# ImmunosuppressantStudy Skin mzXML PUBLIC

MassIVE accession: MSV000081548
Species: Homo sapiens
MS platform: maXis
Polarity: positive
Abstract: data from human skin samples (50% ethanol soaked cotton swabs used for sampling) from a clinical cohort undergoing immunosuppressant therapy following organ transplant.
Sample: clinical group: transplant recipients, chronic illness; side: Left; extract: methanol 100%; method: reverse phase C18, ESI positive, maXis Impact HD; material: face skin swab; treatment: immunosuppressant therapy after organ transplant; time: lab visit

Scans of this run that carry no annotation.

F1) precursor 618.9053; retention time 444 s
m/z,relative abundance
89.0595,91
133.0851,205
177.1126,87
239.1500,40
309.2794,53
311.2938,999
312.2979,242
317.1722,38
377.2117,81
540.0030,65

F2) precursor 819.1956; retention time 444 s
m/z,relative abundance
89.0601,81
131.0716,44
133.0861,231
177.1128,178
221.1370,53
265.1670,39
311.2932,999
312.2983,275
313.3044,33
377.2131,42

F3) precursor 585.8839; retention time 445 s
m/z,relative abundance
89.0586,77
133.0863,176
166.0888,49
177.1118,64
221.1404,67
311.2938,999
312.2972,269
333.1880,44
377.2145,101
421.2411,55

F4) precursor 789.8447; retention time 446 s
m/z,relative abundance
89.0596,62
133.0858,129
177.1112,100
283.1769,42
311.2935,999
312.2964,257
313.3006,36
377.2152,37

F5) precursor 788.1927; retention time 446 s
m/z,relative abundance
89.0596,55
131.0717,31
133.0856,120
177.1106,89
311.2937,999
312.2972,220
313.2992,34
377.2125,38

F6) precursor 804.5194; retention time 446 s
m/z,relative abundance
89.0587,143
117.0906,83
133.0867,257
177.1112,204
184.0712,164
283.2622,549
284.2636,76
311.2936,999
312.2985,179
804.5131,82

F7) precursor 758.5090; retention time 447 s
m/z,relative abundance
89.0596,76
133.0854,212
175.0945,36
177.1114,165
221.1382,59
283.1757,59
283.2625,209
284.2661,52
311.2939,999
312.2972,219

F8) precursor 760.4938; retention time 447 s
m/z,relative abundance
89.0586,58
133.0853,151
177.1118,150
283.1732,60
283.2616,158
311.2938,999
312.2972,271
313.3010,40
377.2125,50
760.4871,61

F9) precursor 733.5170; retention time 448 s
m/z,relative abundance
89.0597,94
133.0858,222
177.1119,215
221.1395,49
283.1742,52
311.2934,999
312.2960,247
333.1878,52
377.2157,53
421.2389,47

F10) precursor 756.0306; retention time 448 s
m/z,relative abundance
89.0587,184
117.0906,70
133.0849,389
177.1122,236
221.1387,114
265.2503,65
283.2634,254
311.2936,999
312.2982,271
333.1848,63

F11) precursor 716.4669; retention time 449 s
m/z,relative abundance
89.0590,67
133.0850,144
177.1125,96
283.1748,35
283.2617,39
311.2941,999
312.2964,263
333.1874,39
377.2146,50
716.4599,106

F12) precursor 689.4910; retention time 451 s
m/z,relative abundance
89.0593,103
133.0857,240
177.1118,190
221.1396,67
283.1750,58
311.2939,999
312.2976,254
313.3020,45
333.1877,47
377.2124,63

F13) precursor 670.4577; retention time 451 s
m/z,relative abundance
89.0594,83
133.0858,232
134.0904,35
177.1119,163
221.1379,50
283.1754,52
311.2940,999
312.2979,193
333.1878,44
377.2156,63

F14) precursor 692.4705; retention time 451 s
m/z,relative abundance
89.0585,185
133.0843,403
177.1128,415
227.1253,169
283.2644,201
311.2936,999
312.2988,264
690.0859,491
690.4197,546
690.7571,356

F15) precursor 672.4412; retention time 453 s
m/z,relative abundance
89.0594,52
133.0856,225
177.1118,103
221.1360,50
283.1724,45
311.2941,999
312.2983,267
377.2117,99
595.3220,42
672.4361,85

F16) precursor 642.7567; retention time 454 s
m/z,relative abundance
89.0602,136
133.0859,173
177.1126,98
283.2622,59
309.2778,47
311.2941,999
312.2970,266
333.1586,51
339.3220,50
377.2100,51

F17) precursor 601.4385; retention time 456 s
m/z,relative abundance
87.0430,53
89.0597,107
133.0851,172
144.0769,57
177.1107,127
311.2943,999
312.2983,277
313.2990,52
377.2133,104
421.2401,63

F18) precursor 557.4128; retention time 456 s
m/z,relative abundance
89.0600,539
117.0904,140
133.0853,999
177.1120,557
221.1389,177
283.1732,151
311.2924,461
333.1874,160
377.2119,417
421.2341,260

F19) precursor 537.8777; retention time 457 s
m/z,relative abundance
89.0598,370
133.0855,999
177.1114,526
221.1370,138
283.1740,164
289.1606,181
333.1866,266
377.2137,360
421.2428,141
525.2865,167

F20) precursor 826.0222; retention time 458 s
m/z,relative abundance
89.0587,60
133.0858,110
177.1109,118
221.1385,57
283.2647,44
311.2937,999
312.2972,330
313.3008,76
823.5449,51
826.0200,383

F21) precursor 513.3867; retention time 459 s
m/z,relative abundance
89.0598,722
133.0860,999
177.1134,587
221.1364,256
283.1769,218
333.1884,246
377.2134,261
419.2218,167
421.2378,198
481.2582,267

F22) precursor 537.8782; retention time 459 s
m/z,relative abundance
89.0589,148
133.0857,339
177.1119,154
311.2947,999
312.2963,150
313.3061,88
333.1881,84
377.2152,88
421.2352,121
535.3269,183

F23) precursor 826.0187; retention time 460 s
m/z,relative abundance
133.0868,207
184.0717,252
283.2606,239
284.2686,258
293.2853,194
311.2928,999
312.2959,449
377.2114,191
823.5541,191
826.0239,324

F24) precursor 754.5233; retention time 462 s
m/z,relative abundance
89.0600,66
133.0856,211
177.1139,103
184.0755,37
227.1266,45
265.1689,34
283.1743,38
283.2632,157
311.2935,999
312.2982,265

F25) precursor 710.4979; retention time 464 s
m/z,relative abundance
133.0857,107
177.1123,56
283.2622,34
311.2940,999
312.2976,244

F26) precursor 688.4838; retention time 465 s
m/z,relative abundance
87.0439,63
133.0852,199
177.1151,120
227.1191,46
283.2639,52
311.2932,999
312.2970,249
313.2755,60
313.3026,55
686.4540,56

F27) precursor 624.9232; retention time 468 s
m/z,relative abundance
89.0617,67
309.2760,62
311.2939,999
312.2979,280
393.9726,60
540.0053,152
541.0121,64
558.0205,56
622.0284,742
623.0322,241

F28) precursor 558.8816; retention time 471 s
m/z,relative abundance
95.0864,72
133.0834,75
177.1153,46
233.1178,68
311.2945,999
312.2965,202
313.3005,92
349.2685,49
377.2144,46
421.2404,48

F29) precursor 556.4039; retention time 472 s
m/z,relative abundance
113.0592,55
133.0874,70
195.1432,53
207.1095,58
261.1421,44
275.1502,47
311.2941,999
312.2966,333
349.2771,45
514.3483,42

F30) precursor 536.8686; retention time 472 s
m/z,relative abundance
89.0572,38
95.0858,52
109.1000,36
133.0850,55
311.2939,999
312.2950,268
314.3048,33
377.2157,44
421.2404,52
534.3792,41

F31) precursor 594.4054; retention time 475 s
m/z,relative abundance
87.0436,225
89.0617,360
133.0857,999
144.0756,325
177.1129,613
221.1371,420
283.1763,296
333.1886,344
375.1944,214
525.2953,248

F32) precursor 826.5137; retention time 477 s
m/z,relative abundance
89.0605,111
133.0861,140
177.1114,64
239.2448,53
283.2628,217
284.2668,89
311.2943,999
312.3010,77
393.2070,49
826.5173,97

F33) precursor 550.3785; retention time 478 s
m/z,relative abundance
89.0596,491
133.0855,999
177.1133,566
221.1405,262
239.1472,194
331.1722,159
377.2142,342
419.2213,215
523.2648,150
550.3776,154

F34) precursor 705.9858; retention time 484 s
m/z,relative abundance
89.0591,168
117.0891,105
133.0852,397
166.0889,110
177.1113,436
221.1376,105
283.2620,999
284.2655,176
311.3007,104
333.1847,123

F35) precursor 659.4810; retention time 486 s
m/z,relative abundance
89.0594,505
117.0909,120
133.0854,999
177.1124,760
221.1364,220
283.1723,198
283.2624,317
333.1862,238
377.2136,253
421.2397,203

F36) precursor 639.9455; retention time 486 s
m/z,relative abundance
89.0593,357
117.0911,219
133.0855,999
177.1121,727
221.1366,386
283.2635,257
333.1875,167
377.2141,315
421.2396,170
613.3373,161

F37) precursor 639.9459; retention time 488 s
m/z,relative abundance
89.0600,404
117.0902,197
131.0691,197
133.0858,599
177.1127,347
283.1750,215
283.2632,999
284.2663,190
311.2922,150
637.4415,162

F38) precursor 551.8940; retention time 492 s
m/z,relative abundance
89.0604,654
133.0852,999
177.1127,486
221.1344,126
333.1875,363
377.2142,284
419.2281,140
463.2557,204
525.2853,234
549.3723,152

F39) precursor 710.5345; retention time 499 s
m/z,relative abundance
95.0870,33
124.0384,227
149.0226,88
177.1142,33
283.2624,188
284.2621,54
311.2941,33
320.2581,999
321.2607,238
322.2654,41

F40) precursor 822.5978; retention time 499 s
m/z,relative abundance
89.0612,33
117.0918,24
149.1373,19
283.2621,131
284.2699,29
311.2964,42
320.2589,24
819.5568,21
820.5700,19
822.5989,999

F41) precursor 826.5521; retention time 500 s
m/z,relative abundance
133.0850,310
165.1027,183
177.1121,188
239.2395,164
283.2629,999
284.2661,262
311.2924,368
822.6003,893
823.6042,618
824.5958,294

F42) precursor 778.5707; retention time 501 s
m/z,relative abundance
131.0352,21
133.0871,19
177.1125,21
283.1645,20
283.2620,118
284.2631,25
311.2952,42
383.2040,17
427.2564,18
778.5724,999

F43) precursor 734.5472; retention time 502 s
m/z,relative abundance
133.0850,56
177.1099,49
249.1054,62
283.2642,146
284.2656,58
311.2923,61
543.3664,36
731.4776,76
732.4752,107
734.5466,999

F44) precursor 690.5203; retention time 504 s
m/z,relative abundance
133.0851,52
189.1109,70
283.2632,181
311.2917,68
433.2230,53
505.3528,43
687.4443,182
688.4453,85
688.5087,68
690.5195,999

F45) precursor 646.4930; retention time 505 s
m/z,relative abundance
109.0995,88
117.0996,95
167.0944,88
283.2628,123
311.2935,164
347.2168,99
503.3382,84
558.4268,90
643.4537,109
646.4937,999

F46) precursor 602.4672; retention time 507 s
m/z,relative abundance
107.0850,78
125.1018,56
127.0718,56
321.1671,89
341.1650,53
346.2089,71
481.2687,58
533.3815,113
599.4397,63
602.4659,999

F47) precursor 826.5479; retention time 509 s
m/z,relative abundance
133.0861,281
221.1412,225
283.2619,999
284.2683,236
311.2949,635
312.2976,206
333.1927,201
377.2111,195
533.3812,182
823.5760,171

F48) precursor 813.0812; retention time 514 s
m/z,relative abundance
117.0911,754
175.1342,407
186.1227,257
233.1738,280
283.2638,999
284.2656,351
291.2169,304
311.2932,892
737.5021,249
811.5747,241

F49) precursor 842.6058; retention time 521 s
m/z,relative abundance
99.0819,253
117.0897,930
175.1335,519
233.1744,382
283.2625,999
284.2668,261
311.2945,309
314.2100,261
389.2460,261
487.3220,416

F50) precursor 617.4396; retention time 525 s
m/z,relative abundance
193.0831,42
239.1816,44
283.2584,52
331.1516,62
333.1666,367
334.1719,155
335.1831,75
615.4257,95
615.5789,43
617.4379,999

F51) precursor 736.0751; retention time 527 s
m/z,relative abundance
117.0883,105
133.0868,131
175.1307,107
183.2090,144
283.2632,962
284.2668,177
311.2930,999
312.2983,238
732.5302,112
733.5208,107

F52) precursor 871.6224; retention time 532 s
m/z,relative abundance
117.0910,999
175.1356,391
215.1431,149
233.1734,324
283.2625,304
313.1962,149
603.3959,149
853.5933,169
869.5605,158
869.6375,231

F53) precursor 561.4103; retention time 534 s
m/z,relative abundance
141.1250,47
209.1087,32
211.0834,31
249.1078,34
255.1176,34
275.1264,96
282.2819,50
559.3942,82
559.5201,189
561.4102,999

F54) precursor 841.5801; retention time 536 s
m/z,relative abundance
87.0435,999
153.0868,191
157.1237,171
203.1274,446
283.2648,429
311.2933,286
319.2116,194
533.3252,261
839.6567,278
841.5685,272

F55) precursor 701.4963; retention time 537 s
m/z,relative abundance
261.1442,136
283.2619,187
311.2913,149
417.2280,468
546.4254,127
698.4776,317
698.9831,272
699.4900,453
699.5623,190
701.4953,999

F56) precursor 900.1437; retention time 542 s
m/z,relative abundance
115.0767,300
117.0900,999
165.0898,243
233.1718,610
283.2622,243
291.2184,575
311.2937,314
389.2522,358
621.4187,371
897.6697,376

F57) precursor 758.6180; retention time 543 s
m/z,relative abundance
133.0814,100
157.1180,119
175.1377,103
283.1158,86
283.2606,162
284.2620,119
311.2926,113
411.1875,101
757.0052,148
758.6183,999

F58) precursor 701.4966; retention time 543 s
m/z,relative abundance
261.1444,125
309.2763,140
417.2221,447
419.2361,224
543.4285,125
629.4733,123
698.9798,147
699.4802,272
699.5608,127
701.4951,999

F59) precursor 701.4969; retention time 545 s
m/z,relative abundance
283.2610,830
311.2906,155
401.2375,178
415.2067,144
417.2263,727
418.2337,222
643.4370,189
699.4774,219
699.5513,178
701.4952,999

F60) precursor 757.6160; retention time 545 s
m/z,relative abundance
233.1126,119
283.2629,278
311.2948,234
385.1804,117
415.2011,175
473.2868,129
754.5724,112
755.5125,146
755.5727,168
757.6176,999

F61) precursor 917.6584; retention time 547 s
m/z,relative abundance
133.0869,57
283.2625,999
284.2654,274
311.2939,980
312.2953,122
395.1624,61
915.5849,88
915.6330,63
915.6906,141
917.6528,153

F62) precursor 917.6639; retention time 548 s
m/z,relative abundance
133.0886,104
177.1137,73
283.2612,999
284.2662,142
311.2944,873
312.2980,149
377.2109,91
915.6392,127
915.6830,115
917.6660,140

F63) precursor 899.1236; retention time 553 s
m/z,relative abundance
87.0436,214
175.1311,117
203.1271,166
261.1683,82
283.2629,712
284.2648,256
311.2935,999
312.2975,222
418.2482,74
896.6449,103

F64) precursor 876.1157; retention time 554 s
m/z,relative abundance
87.0466,59
177.1093,97
283.2629,972
284.2637,239
285.2700,60
311.2944,999
312.2967,207
327.2916,62
872.5759,66
876.1163,78

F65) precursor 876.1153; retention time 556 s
m/z,relative abundance
133.0876,109
177.1127,73
219.1712,64
283.2626,999
284.2658,234
285.2673,101
311.2939,852
312.2985,241
872.5875,81
876.1157,77

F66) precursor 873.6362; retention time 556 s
m/z,relative abundance
109.1012,62
133.0853,141
175.1313,71
177.1120,97
283.2635,798
284.2641,71
311.2935,999
312.2964,210
871.6165,132
873.6282,146

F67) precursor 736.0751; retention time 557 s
m/z,relative abundance
117.0891,634
141.0894,504
177.1657,487
223.1290,513
227.1991,599
253.2932,634
283.2625,999
311.2910,608
733.5432,695
734.5431,556

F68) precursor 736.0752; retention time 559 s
m/z,relative abundance
117.0953,348
155.1775,363
221.1420,400
283.2609,999
311.2948,444
361.2364,496
621.4255,355
733.5567,511
733.8430,599
734.5583,459

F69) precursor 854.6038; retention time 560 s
m/z,relative abundance
133.0852,72
221.1354,47
283.2622,742
284.2658,156
311.2937,999
312.2955,211
313.2969,59
333.1904,80
852.6131,54
854.6033,64

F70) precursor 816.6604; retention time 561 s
m/z,relative abundance
117.0902,29
143.0931,21
233.1726,34
278.9092,22
283.2635,22
309.2782,29
503.2993,23
813.5871,31
814.5409,42
816.6629,999

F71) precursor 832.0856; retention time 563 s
m/z,relative abundance
117.0928,103
157.1217,54
283.2614,979
284.2641,250
285.2689,60
311.2930,999
312.2979,348
377.2106,76
829.6006,90
830.5847,60

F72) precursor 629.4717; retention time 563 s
m/z,relative abundance
87.0425,61
283.2605,71
315.1550,89
317.1705,999
317.2635,45
318.1764,317
345.2045,129
626.5090,45
627.4571,49
629.4691,476

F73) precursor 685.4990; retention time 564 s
m/z,relative abundance
317.1725,70
318.1742,54
373.2036,41
401.2277,999
402.2320,264
403.2380,35
669.1581,35
682.5675,161
683.4799,90
685.4957,420

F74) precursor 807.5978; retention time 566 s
m/z,relative abundance
117.0890,103
243.1182,76
283.2614,859
284.2655,198
285.2752,83
311.2941,999
312.2981,244
369.3714,81
805.5261,73
807.6091,87

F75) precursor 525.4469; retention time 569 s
m/z,relative abundance
104.0101,35
123.0389,49
136.1120,30
177.1072,30
181.1263,32
217.1189,33
235.1300,39
522.5974,126
523.6008,67
525.4476,999

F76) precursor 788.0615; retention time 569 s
m/z,relative abundance
255.2290,64
283.2620,999
284.2651,217
309.2783,93
311.2948,855
312.2984,152
377.2135,95
501.2840,67
785.5519,143
786.0470,101

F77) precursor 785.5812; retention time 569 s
m/z,relative abundance
124.0931,70
133.0865,82
227.2005,72
233.1726,107
283.2624,999
284.2654,335
311.2923,897
312.2977,233
501.2819,122
783.5491,93

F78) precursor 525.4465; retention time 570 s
m/z,relative abundance
107.0870,70
181.0511,57
219.1001,58
219.1355,55
298.3497,57
337.2112,55
522.3096,66
522.5964,141
523.5949,172
525.4449,999

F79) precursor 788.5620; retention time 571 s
m/z,relative abundance
283.2620,999
284.2650,165
309.2747,106
311.2938,825
312.2971,273
501.2739,99
785.5464,317
786.0377,107
786.5507,160
788.5655,96

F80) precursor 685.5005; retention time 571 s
m/z,relative abundance
283.2622,236
284.2677,90
317.1705,254
361.2294,91
401.2282,999
402.2353,427
403.2412,200
682.5659,109
683.5032,91
685.5031,547

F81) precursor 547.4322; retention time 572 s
m/z,relative abundance
97.0978,52
100.1134,63
109.1063,48
157.0861,53
221.1125,55
263.1609,999
264.1655,227
265.1661,49
545.4101,57
547.4347,299

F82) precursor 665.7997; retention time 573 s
m/z,relative abundance
117.0905,129
283.2595,132
309.2780,708
310.2795,225
311.2941,999
312.2964,192
385.2344,129
487.3295,109
663.4959,116
663.5543,338

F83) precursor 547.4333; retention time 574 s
m/z,relative abundance
185.0115,100
217.1151,110
233.0218,161
235.9662,89
263.1611,999
264.1611,275
298.3433,177
446.3643,93
544.4126,82
547.4372,191

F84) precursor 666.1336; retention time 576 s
m/z,relative abundance
117.0909,136
309.2773,821
310.2815,286
311.2939,999
312.2987,283
385.2357,158
447.2939,134
663.5529,278
664.5557,234
664.6203,150

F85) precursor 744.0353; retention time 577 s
m/z,relative abundance
89.0604,57
283.2632,999
284.2646,267
309.2836,102
311.2947,532
312.2942,80
327.2852,60
401.2286,110
402.2349,63
421.2381,67

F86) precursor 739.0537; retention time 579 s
m/z,relative abundance
111.1162,117
133.0837,104
283.2616,999
284.2649,137
311.2947,345
311.3267,85
312.2952,103
377.2077,132
737.5075,121
739.0565,870

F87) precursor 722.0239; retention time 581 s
m/z,relative abundance
133.0878,105
161.1000,87
215.1246,65
283.2619,999
284.2650,274
311.2948,676
312.2975,176
377.2045,86
399.2159,77
534.1420,59

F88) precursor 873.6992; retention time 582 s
m/z,relative abundance
135.1169,32
167.1074,26
175.1339,21
283.2601,52
311.2946,31
749.5190,23
870.5991,29
870.7663,22
871.6490,53
873.6987,999

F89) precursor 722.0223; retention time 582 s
m/z,relative abundance
109.0979,90
151.1381,79
193.0817,77
207.1354,86
283.2630,999
284.2663,279
311.2927,811
312.2962,181
359.2126,82
475.3197,100

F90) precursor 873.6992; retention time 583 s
m/z,relative abundance
125.0173,13
133.0983,18
283.2648,30
284.2646,14
311.2898,29
615.4263,16
799.5650,16
869.6246,20
871.6487,19
873.6981,999

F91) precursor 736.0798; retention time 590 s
m/z,relative abundance
97.1021,398
233.1758,327
255.2321,509
311.2943,516
311.3279,999
369.3725,438
373.2549,359
431.2938,490
621.4177,366
733.5985,346

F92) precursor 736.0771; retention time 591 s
m/z,relative abundance
111.1172,311
117.0934,347
169.1871,301
175.1323,357
253.2872,331
369.3701,999
431.3027,311
621.4185,326
679.4575,316
733.5835,357

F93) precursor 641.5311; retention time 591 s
m/z,relative abundance
111.1121,55
151.1105,54
221.1276,54
283.2633,543
284.2654,262
311.2939,337
312.2954,155
638.6095,160
639.4917,57
641.5296,999

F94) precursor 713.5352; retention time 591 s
m/z,relative abundance
283.2645,97
311.2927,254
401.2309,999
402.2336,254
403.2393,101
404.2381,59
429.2578,79
431.2809,75
687.1309,61
713.5333,443

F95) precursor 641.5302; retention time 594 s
m/z,relative abundance
255.2382,37
283.2611,203
284.2664,88
299.1626,32
311.2946,95
312.2960,90
607.4144,28
638.6089,56
639.6093,30
641.5300,999

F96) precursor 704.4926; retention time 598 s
m/z,relative abundance
118.0972,89
158.9647,199
199.0927,115
226.9512,999
283.2628,87
362.9279,223
430.9103,124
510.3419,89
665.8683,97
674.6950,89

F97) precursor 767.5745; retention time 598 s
m/z,relative abundance
158.9638,193
191.1484,109
226.9522,999
283.2620,284
311.2951,177
362.9253,165
420.8914,122
430.9164,165
735.4332,124
765.1661,117
